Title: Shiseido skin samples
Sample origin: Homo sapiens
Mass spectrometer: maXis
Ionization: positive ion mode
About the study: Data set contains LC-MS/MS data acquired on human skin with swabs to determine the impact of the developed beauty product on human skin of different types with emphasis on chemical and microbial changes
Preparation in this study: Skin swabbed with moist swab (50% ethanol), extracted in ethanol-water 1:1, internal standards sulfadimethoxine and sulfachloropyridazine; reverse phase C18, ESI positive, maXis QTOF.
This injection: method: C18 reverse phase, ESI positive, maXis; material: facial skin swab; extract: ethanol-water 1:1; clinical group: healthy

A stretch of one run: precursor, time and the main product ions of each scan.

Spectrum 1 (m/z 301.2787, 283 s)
MZ	Height
240.231	100
301.283	40
236.908	35
183.174	17
245.106	17
284.163	16
181.013	15
269.919	14
181.036	13
283.167	13
279.150	13
241.231	12
260.897	12
240.271	11

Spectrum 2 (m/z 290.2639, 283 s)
MZ	Height
290.264	100
242.246	41
270.892	11
288.287	11
249.901	7
106.050	7
272.253	7
255.243	7
254.239	6
282.906	5
245.097	5
267.941	4
249.167	3
274.056	3

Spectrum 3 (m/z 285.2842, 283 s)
MZ	Height
285.285	100
241.225	48
240.232	38
154.099	28
109.099	27
232.926	23
242.007	21
144.066	21
111.117	17
266.864	16
266.945	14
248.939	13
97.099	11
106.052	10

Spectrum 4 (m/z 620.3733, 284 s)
MZ	Height
103.075	100
548.479	76
617.862	70
343.227	69
491.699	69
335.809	67
89.058	63
415.235	63
147.100	59
581.284	59
555.955	57
424.942	56
594.263	56
430.351	55

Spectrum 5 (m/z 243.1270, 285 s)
MZ	Height
202.951	100
125.098	94
188.972	92
240.018	82
139.044	75
212.919	74
178.970	68
186.962	66
177.042	63
214.107	19

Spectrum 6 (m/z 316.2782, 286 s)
MZ	Height
280.263	100
298.273	29
250.252	21
281.270	15
299.277	9
263.235	8
299.169	7
278.251	6
214.223	6
230.934	6
262.249	5
123.084	5
123.113	4
253.847	4

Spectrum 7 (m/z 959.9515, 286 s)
MZ	Height
959.965	100
773.561	14
829.292	14
191.108	13
470.775	13
916.065	13
501.248	12
373.080	12
837.050	12
949.872	12
442.265	12
863.043	12
306.153	11
670.302	11

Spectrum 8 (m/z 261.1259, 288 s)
MZ	Height
215.110	100
243.909	80
245.071	59
184.941	30

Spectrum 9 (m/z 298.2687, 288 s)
MZ	Height
280.264	100
298.269	66
267.914	21
177.115	17
190.042	17
207.056	15
217.077	15
278.245	14
234.225	13
281.268	13
268.265	13
133.090	12
182.093	12
262.243	11

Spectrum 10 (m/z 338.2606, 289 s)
MZ	Height
338.263	100
329.891	13
318.878	8
295.862	7
313.107	6
144.094	5
243.043	5
329.951	5
255.056	4
299.139	4
143.000	4
316.833	3
333.243	3
312.910	1

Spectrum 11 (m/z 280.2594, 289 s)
MZ	Height
280.263	100
278.242	24
270.910	12
263.910	10
277.903	9
207.063	9
238.048	9
263.252	8
260.233	8
209.871	7
250.249	5
252.083	3
225.055	2

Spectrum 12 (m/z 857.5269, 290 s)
MZ	Height
805.069	100
671.326	95
855.423	83
613.235	82
532.867	81
478.700	79
577.279	76
203.030	75
709.939	74
744.921	71
643.250	70
830.122	69
251.163	68
360.008	68

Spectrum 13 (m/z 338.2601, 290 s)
MZ	Height
338.263	100
206.881	29
328.103	27
336.136	27
279.217	24
291.075	24
280.936	22
297.169	22
336.231	22
252.920	20
278.244	20
308.918	19
294.357	18
145.046	17

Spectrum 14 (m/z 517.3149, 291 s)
MZ	Height
117.090	100
498.496	60
177.109	56
238.143	52
133.085	48
158.092	43
221.133	41
249.807	41
87.081	40
345.201	39
235.159	38
89.061	37
301.163	34
280.185	33

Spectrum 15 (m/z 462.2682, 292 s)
MZ	Height
103.075	100
89.060	50
454.817	29
367.794	29
446.861	29
314.857	26
169.111	25
298.154	24
410.834	24
196.070	23
131.101	23
432.250	22
263.237	22
450.307	22

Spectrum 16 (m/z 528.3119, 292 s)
MZ	Height
103.074	100
117.091	64
525.837	58
147.101	55
525.308	37
507.483	34
526.336	33
187.111	26
498.981	26
506.525	26
489.989	25
232.119	23
95.103	23
154.122	22

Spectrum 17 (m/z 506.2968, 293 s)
MZ	Height
506.304	100
103.076	37
488.809	22
147.100	18
498.496	18
504.323	16
117.089	16
131.107	15
504.297	15
453.802	14
85.066	12
291.041	12
456.272	12
365.194	11

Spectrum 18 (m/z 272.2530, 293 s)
MZ	Height
254.246	100
272.255	35
254.216	8
255.248	7
230.146	6
135.983	5
197.053	5
262.917	4
236.231	4
235.202	4
252.997	4
213.119	3
224.249	3
256.250	3

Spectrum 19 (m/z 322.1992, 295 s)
MZ	Height
140.036	100
140.068	11
195.092	9
242.940	9
141.039	9
176.142	8
207.175	7
187.914	7
221.154	6
261.099	6
277.094	6
225.024	6
295.925	6
293.932	6

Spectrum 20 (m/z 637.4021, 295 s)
MZ	Height
637.411	100
463.985	37
274.816	31
635.375	30
283.179	28
489.754	26
331.163	22
419.267	22
117.087	22
324.124	21
326.973	21
554.775	21
425.287	21
295.158	20

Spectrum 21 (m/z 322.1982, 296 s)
MZ	Height
140.037	100
322.202	23
299.907	13
311.096	10
213.040	9
256.909	9
312.204	9
228.057	9
305.883	9
317.156	9
311.924	9
240.259	8
269.065	8
171.098	8

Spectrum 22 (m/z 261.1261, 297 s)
MZ	Height
261.129	100
186.910	11
209.113	8
185.899	6
224.938	6
248.938	5
205.916	5
225.113	5
243.046	4
203.089	4
220.112	3
158.949	2

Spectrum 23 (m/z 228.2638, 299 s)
MZ	Height
228.268	100

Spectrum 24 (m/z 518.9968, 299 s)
MZ	Height
507.500	100
442.244	87
384.779	82
517.274	75
498.537	71
411.365	67
273.934	64
351.827	63
321.927	62
365.837	62
504.040	61
460.523	60
469.554	60
246.119	58

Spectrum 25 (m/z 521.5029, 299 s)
MZ	Height
507.490	100
498.492	86
519.312	69
228.909	54
387.857	42
438.403	42
444.102	39
252.869	37
216.949	35
502.774	34
292.899	33
427.293	31
361.234	31
414.295	30

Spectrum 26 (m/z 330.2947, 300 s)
MZ	Height
294.275	100
264.268	22
312.289	20
295.279	12
307.888	9
313.295	8
264.880	8
313.217	7
133.099	7
109.063	6
279.240	6
303.154	6
328.262	5
312.926	5

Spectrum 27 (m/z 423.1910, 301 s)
MZ	Height
334.861	100
129.045	60
189.113	55
255.120	55
416.243	54
179.103	53
374.887	51
254.155	47
338.894	42
421.248	41
265.088	40
338.987	39
393.234	39
217.028	38

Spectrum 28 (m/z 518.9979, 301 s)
MZ	Height
507.495	100
515.757	37
133.087	34
267.982	34
247.931	32
395.488	31
517.284	30
86.066	30
258.951	30
392.257	28
453.263	28
373.968	28
349.190	27
484.780	27

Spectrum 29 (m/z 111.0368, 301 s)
MZ	Height
90.525	100
99.530	33
89.505	29
98.509	27

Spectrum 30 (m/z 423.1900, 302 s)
MZ	Height
423.195	100
415.907	26
421.246	24
332.251	24
264.828	23
420.225	23
117.089	22
272.884	21
373.813	21
260.916	20
183.055	19
197.048	19
328.196	18
342.201	17

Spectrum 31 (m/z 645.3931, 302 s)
MZ	Height
645.395	100
642.916	20
161.116	17
642.383	17
643.423	15
643.377	13
103.075	11
205.140	8
568.182	8
177.105	7
309.183	7
209.130	6
331.171	6
527.270	5

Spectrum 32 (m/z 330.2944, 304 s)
MZ	Height
294.279	100
292.255	18
295.277	15
312.291	15
278.262	11
149.057	11
258.130	10
262.245	10
305.146	8
262.270	8
245.175	8
95.083	7
281.898	7
264.264	7

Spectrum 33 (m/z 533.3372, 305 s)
MZ	Height
117.091	100
103.074	84
133.084	54
89.057	39
435.279	30
219.121	28
267.165	27
278.101	23
285.157	23
515.274	23
117.052	22
181.135	22
318.192	22
272.920	21

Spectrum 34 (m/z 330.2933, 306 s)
MZ	Height
294.277	100
312.284	64
245.083	31
188.073	22
264.261	20
295.278	20
308.909	18
121.104	17
304.368	17
259.282	16
262.249	15
301.133	15
296.287	15
276.897	14

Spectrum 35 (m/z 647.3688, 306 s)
MZ	Height
453.333	100
454.337	36
647.378	32
645.393	25
455.346	9
291.192	9
407.337	9
619.573	8
369.292	7
233.075	7
574.796	7
185.132	7
489.253	7
504.256	7

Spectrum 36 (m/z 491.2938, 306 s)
MZ	Height
491.298	100
489.259	17
147.106	15
360.204	13
342.216	12
311.144	11
428.872	11
447.316	11
489.341	10
280.848	10
455.267	10
183.030	9
418.201	9
188.094	9

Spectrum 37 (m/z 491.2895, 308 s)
MZ	Height
194.129	100
103.077	91
489.786	88
454.325	77
151.088	70
292.112	68
314.324	68
488.268	68
489.356	66
177.111	65
247.132	65
345.180	65
368.451	63
333.229	59

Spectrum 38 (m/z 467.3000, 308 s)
MZ	Height
260.157	100
465.262	98
392.824	94
293.858	73
131.107	67
348.696	65
103.072	60
417.766	59
238.117	56
327.139	54
377.219	54
408.860	54
447.853	54
101.094	52

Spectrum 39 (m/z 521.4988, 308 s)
MZ	Height
507.490	100
147.096	47
519.299	45
508.004	38
429.286	34
117.088	31
508.202	26
253.907	26
369.102	25
190.970	24
490.063	23
405.135	22
362.988	22
516.517	22

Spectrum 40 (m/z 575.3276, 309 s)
MZ	Height
438.192	100
133.089	55
147.098	52
387.240	49
572.990	48
103.076	48
325.188	48
490.121	41
464.801	40
557.330	40
481.955	39
295.168	38
350.860	38
497.923	38

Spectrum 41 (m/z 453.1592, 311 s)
MZ	Height
328.869	100
359.884	92
294.135	84
202.108	83
101.061	83
280.924	70
83.047	67
230.138	64
252.042	61
437.188	59
401.911	58
333.248	57
130.050	56
293.212	51

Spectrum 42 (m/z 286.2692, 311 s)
MZ	Height
268.266	100
269.261	33
140.016	22
135.115	14
225.096	13
101.986	13
239.255	11
212.919	11
250.260	10
222.945	10
253.247	9

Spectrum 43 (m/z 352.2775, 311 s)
MZ	Height
302.936	100
310.172	100
231.981	85
83.085	84
160.110	83
104.072	81
107.084	80
158.078	79
232.931	79
266.082	79
343.393	73
350.233	73
308.903	69
135.118	65

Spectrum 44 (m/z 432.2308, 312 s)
MZ	Height
415.211	100
119.085	83
135.079	32
281.140	29
416.215	22
367.149	18
120.087	14
300.117	13
397.202	9
130.066	8
432.235	7
324.892	7
133.087	6
256.151	6

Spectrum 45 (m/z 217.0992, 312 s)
MZ	Height
205.953	100
215.053	83
122.101	20

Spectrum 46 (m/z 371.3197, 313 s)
MZ	Height
268.261	100
269.264	15

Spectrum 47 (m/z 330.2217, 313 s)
MZ	Height
148.061	100
130.050	76
84.045	22
315.907	14
183.170	14
201.046	13
291.854	13
211.208	12
243.092	12
297.106	11
211.950	11
149.057	11
276.152	10
308.906	10

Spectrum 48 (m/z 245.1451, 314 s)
MZ	Height
245.148	100
203.913	6
204.119	5
227.936	5
226.208	5
228.170	5
185.072	4
227.201	3
133.966	3
213.112	3

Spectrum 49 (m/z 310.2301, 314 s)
MZ	Height
310.233	100
281.879	22
95.085	21
266.279	21
299.885	20
179.989	19
164.085	19
217.038	17
265.877	17
291.892	16
158.961	15
266.234	15
291.176	15
187.145	14

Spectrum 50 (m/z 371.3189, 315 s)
MZ	Height
268.263	100
269.266	20
270.262	3

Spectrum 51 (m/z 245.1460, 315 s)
MZ	Height
211.917	100
107.083	94
189.162	90
224.941	76

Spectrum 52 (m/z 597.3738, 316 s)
MZ	Height
103.074	100
117.089	77
147.102	73
595.344	40
161.116	38
209.133	28
349.218	23
101.057	22
177.113	19
544.146	19
217.141	18
101.095	18
359.204	18
595.393	18

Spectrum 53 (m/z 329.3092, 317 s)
MZ	Height
268.264	100
269.266	33
238.100	6
147.117	5
270.266	5
249.120	5
177.023	4
294.901	4
288.928	4
248.949	4
289.088	4
293.939	4
207.054	4
293.863	4

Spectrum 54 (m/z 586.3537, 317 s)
MZ	Height
586.359	100
584.350	19
89.056	8
583.880	8
133.087	7
437.261	7
249.163	7
475.890	6
117.089	6
80.057	6
263.188	6
517.145	5
463.798	5
200.095	5

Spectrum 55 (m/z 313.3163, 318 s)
MZ	Height
268.261	100
173.114	14
270.278	13
215.883	13
187.027	12
205.919	11
211.127	11
277.219	10
189.042	10
193.118	9
242.916	8
252.111	8
251.092	8
269.263	7

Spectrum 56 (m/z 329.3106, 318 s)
MZ	Height
268.259	100
329.311	86
234.862	13
312.369	11
293.203	10
263.077	9
161.074	9
324.670	9
229.031	9
269.263	9
287.132	8
131.055	8
272.906	8
310.242	8

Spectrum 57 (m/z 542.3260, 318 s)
MZ	Height
542.333	100
498.496	28
117.090	22
539.843	20
147.099	18
177.109	16
199.093	16
89.059	14
103.074	13
507.989	12
539.338	11
330.382	11
507.496	10
379.107	10

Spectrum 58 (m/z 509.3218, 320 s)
MZ	Height
507.501	100
498.490	55
147.100	44
158.092	37
161.117	36
506.820	35
153.021	34
177.110	32
245.124	31
234.971	30
348.000	30
238.157	27
384.978	27
507.287	26

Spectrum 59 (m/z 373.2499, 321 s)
MZ	Height
373.254	100
371.207	23
191.044	14
206.086	14
371.241	14
268.266	13
307.157	13
371.321	12
245.149	11
173.023	11
281.090	11
273.855	11
315.129	10
180.067	10

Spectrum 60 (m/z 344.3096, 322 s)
MZ	Height
308.295	100
344.311	55
306.273	25
83.049	21
278.287	20
326.309	14
326.249	13
95.085	13
210.877	13
233.087	12
334.918	12
279.299	12
242.238	12
309.303	12

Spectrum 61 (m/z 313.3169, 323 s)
MZ	Height
268.260	100
149.057	70
302.161	33
297.238	33
269.262	29
311.207	26
259.901	24
288.931	24
105.034	23
97.099	22
311.151	21
180.096	21
246.185	20
293.210	20

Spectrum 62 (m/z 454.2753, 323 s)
MZ	Height
454.276	100
103.081	36
419.835	36
451.783	33
291.914	30
133.086	30
161.117	29
274.171	24
435.770	23
452.220	23
227.141	23
437.285	23
396.016	22
368.897	21

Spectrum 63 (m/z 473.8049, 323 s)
MZ	Height
97.066	100
103.080	73
209.073	67
415.825	60
414.340	60
117.091	58
227.791	57
439.708	56
251.082	51
396.879	51
101.058	50
289.109	49
147.106	47
227.134	47

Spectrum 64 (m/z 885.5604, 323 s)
MZ	Height
801.546	100
458.818	91
710.378	91
231.101	87
95.048	80
827.096	76
604.420	72
337.128	71
882.591	71
443.221	70
275.997	65
472.479	65
199.131	62
274.193	62

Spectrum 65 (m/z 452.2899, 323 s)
MZ	Height
117.089	100
172.110	48
447.256	43
103.078	42
248.076	38
291.196	37
335.326	37
433.949	35
245.874	34
131.109	32
357.128	32
165.102	32
379.859	32
377.062	31

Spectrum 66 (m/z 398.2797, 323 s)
MZ	Height
398.284	100
337.100	11
216.091	5
214.072	5
129.093	4
209.180	4
132.974	4
213.145	4
329.887	4
173.135	4
252.117	3
237.105	3
357.382	3
396.200	3

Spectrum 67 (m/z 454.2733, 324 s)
MZ	Height
454.277	100
217.109	25
325.650	25
161.118	23
448.808	23
327.663	22
191.079	21
331.179	19
430.199	18
111.043	18
177.123	18
173.118	18
350.378	18
443.033	18

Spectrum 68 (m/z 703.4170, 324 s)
MZ	Height
701.467	100
103.076	82
700.958	80
117.091	79
701.428	61
177.112	59
359.790	50
253.160	48
599.703	48
205.085	47
436.254	46
333.241	46
382.224	45
481.412	45

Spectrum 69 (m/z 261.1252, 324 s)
MZ	Height
205.168	100
239.204	75
184.101	73
240.939	69
216.082	66
218.126	62
191.109	59
246.913	53
243.125	50
230.925	27
182.860	14

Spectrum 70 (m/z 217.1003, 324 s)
MZ	Height
140.957	100

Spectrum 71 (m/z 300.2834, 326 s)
MZ	Height
282.278	100
283.277	21
211.203	11
300.287	10
283.182	9
252.271	8
196.910	7
252.302	6
264.268	5
275.906	5
123.122	4
183.155	4
265.272	4
266.261	3

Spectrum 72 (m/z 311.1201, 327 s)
MZ	Height
311.121	100
242.883	10
293.205	10
142.934	9
299.167	9
309.044	9
280.925	8
264.916	8
309.213	8
297.371	7
133.099	6
292.198	6
269.721	2
86.893	2

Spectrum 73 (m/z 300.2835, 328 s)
MZ	Height
282.278	100
300.286	24
211.204	16
283.279	14
159.113	8
104.072	6
245.874	6
207.175	6
283.210	6
263.258	6
281.246	6
259.259	5
271.129	5
263.233	5

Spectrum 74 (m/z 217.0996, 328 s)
MZ	Height
198.083	100

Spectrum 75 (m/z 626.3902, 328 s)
MZ	Height
117.089	100
177.106	68
133.084	64
103.076	62
147.102	51
624.348	42
161.119	27
131.107	27
460.496	26
245.156	23
123.120	22
196.946	21
474.984	21
311.202	20

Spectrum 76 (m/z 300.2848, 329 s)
MZ	Height
300.288	100
282.277	22
283.278	14
283.172	11
264.266	7
95.085	7
106.071	7
83.048	7
214.080	7
265.128	6
216.049	6
155.104	6
239.101	6
165.122	5

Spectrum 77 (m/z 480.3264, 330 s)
MZ	Height
480.334	100
258.170	37
234.187	31
380.799	27
271.146	26
437.201	26
180.093	25
393.328	22
460.953	22
369.828	22
240.154	22
365.223	22
460.721	22
230.931	20

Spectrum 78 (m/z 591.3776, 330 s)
MZ	Height
161.116	100
117.091	89
103.073	82
147.097	82
589.355	69
591.373	65
257.168	58
109.068	51
193.139	49
445.834	47
463.289	44
241.149	43
251.081	43
297.178	43

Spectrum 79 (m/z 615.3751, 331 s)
MZ	Height
615.378	100
226.176	25
265.124	24
160.110	24
235.151	22
297.167	22
103.075	20
131.106	18
321.150	17
358.369	17
277.162	17
363.281	17
449.026	16
612.903	16

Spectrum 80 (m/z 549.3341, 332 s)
MZ	Height
117.090	100
546.334	88
547.354	74
103.077	61
216.129	52
546.831	51
525.310	50
546.871	49
199.095	46
164.102	46
109.103	45
147.102	43
495.208	38
227.158	38

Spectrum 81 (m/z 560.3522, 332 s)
MZ	Height
103.075	100
177.120	56
543.350	49
147.102	47
522.779	43
255.172	43
319.159	42
288.984	42
154.176	41
239.139	41
330.850	40
177.137	40
417.242	39
488.722	38

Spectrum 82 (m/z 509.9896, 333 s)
MZ	Height
507.498	100
281.194	56
253.167	51
507.996	49
469.892	46
467.260	46
161.116	42
375.389	42
109.098	41
147.100	41
244.153	38
451.250	37
256.150	37
480.472	37

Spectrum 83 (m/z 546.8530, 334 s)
MZ	Height
205.142	100
89.061	97
147.102	71
545.288	61
489.917	57
247.145	56
337.193	53
103.073	52
374.338	52
367.231	52
392.231	51
509.840	51
375.156	49
288.202	48

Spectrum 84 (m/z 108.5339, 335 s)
MZ	Height
90.523	100
99.528	47
98.514	28

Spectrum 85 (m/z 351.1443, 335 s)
MZ	Height
351.147	100
349.188	32
269.184	21
287.184	18
333.135	15
219.051	10
243.037	10
262.916	10
349.228	9
267.160	9
164.103	9
189.104	9
299.155	8
285.170	8

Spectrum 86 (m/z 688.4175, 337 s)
MZ	Height
688.427	100
685.946	51
232.132	23
117.089	19
449.814	15
454.298	15
205.149	15
523.318	15
247.161	14
336.145	14
405.238	14
183.116	14
634.210	13
147.098	13

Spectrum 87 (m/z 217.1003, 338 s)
MZ	Height
217.104	100
171.950	12
201.959	11
119.919	8
197.047	6

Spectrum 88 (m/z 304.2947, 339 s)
MZ	Height
304.299	100
212.236	18
91.057	4
213.240	4
228.128	2
92.057	1
200.068	1
123.114	1
97.100	1
288.185	1
80.947	1
286.885	1

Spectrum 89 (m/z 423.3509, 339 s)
MZ	Height
320.291	100
321.297	21
333.815	12
315.807	11
377.336	10
165.088	10
304.944	9
415.009	9
261.886	9
145.077	9
347.117	8
95.082	8
211.062	8
117.051	8

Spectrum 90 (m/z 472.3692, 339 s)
MZ	Height
215.080	100
217.074	93
241.164	92
301.106	82
196.919	74
223.929	72
469.302	72
218.063	67
312.378	67
165.112	66
153.115	64
160.082	64
265.166	63
161.116	62

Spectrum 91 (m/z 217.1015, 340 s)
MZ	Height
217.105	100
182.953	10
